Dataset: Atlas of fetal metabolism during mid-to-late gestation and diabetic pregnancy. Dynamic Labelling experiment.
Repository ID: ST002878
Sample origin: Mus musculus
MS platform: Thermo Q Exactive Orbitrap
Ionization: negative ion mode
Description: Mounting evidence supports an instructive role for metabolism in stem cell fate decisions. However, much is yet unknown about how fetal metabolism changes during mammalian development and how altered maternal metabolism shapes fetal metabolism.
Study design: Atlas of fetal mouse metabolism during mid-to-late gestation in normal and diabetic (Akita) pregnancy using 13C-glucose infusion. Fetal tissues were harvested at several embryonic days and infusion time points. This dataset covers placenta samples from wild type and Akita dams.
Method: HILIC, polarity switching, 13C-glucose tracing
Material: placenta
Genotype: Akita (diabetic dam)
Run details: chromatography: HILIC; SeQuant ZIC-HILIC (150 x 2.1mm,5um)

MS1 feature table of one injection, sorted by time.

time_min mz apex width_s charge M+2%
9.34 277.1834 1.5e4 75 - -
9.34 221.0808 1.3e4 38 - -
9.40 102.0546 2.2e5 21 - -
9.40 317.0980 1.9e5 14 - -
9.40 190.0344 1.8e5 21 - -
9.40 288.0829 6.2e4 21 - -
9.40 261.0720 4.0e4 14 - -
9.40 763.1875 3.0e4 31 - -
9.40 172.9913 1.4e4 17 - -
9.46 208.9335 1.2e5 24 - -
9.46 286.9111 6.8e4 41 - -
9.46 210.9305 4.7e4 24 - -
9.46 288.9082 2.6e4 14 - -
9.46 258.9025 1.7e4 45 - -
9.46 103.0387 1.1e4 14 - -
9.52 742.0661 1.9e5 18 1 -
9.52 162.9591 1.3e5 45 - -
9.52 687.1946 9.4e4 24 1 -
9.52 188.9381 8.5e4 52 - -
9.52 281.0035 7.2e4 17 - -
9.52 73.9137 5.7e4 17 - -
9.52 567.1521 4.7e4 24 - -
9.52 545.1704 4.6e4 24 - -
9.52 294.9027 4.5e4 38 - -
9.52 334.8952 4.3e4 24 - -
9.52 587.1809 4.0e4 27 - -
9.52 292.8906 3.8e4 21 - -
9.52 589.1339 3.1e4 21 - -
9.52 826.0719 2.8e4 18 - -
9.52 991.6884 2.6e4 18 - -
9.52 312.0097 2.2e4 38 - -
9.52 304.9000 2.2e4 45 - -
9.52 671.2324 2.0e4 14 - -
9.52 221.0656 1.7e4 17 - -
9.52 312.9132 1.6e4 28 - -
9.52 238.9282 1.4e4 14 - -
9.52 111.0550 1.1e4 18 - -
9.52 370.8709 1.0e4 14 - -
9.57 228.9308 1.6e5 45 - -
9.57 173.9562 9.8e4 24 - -
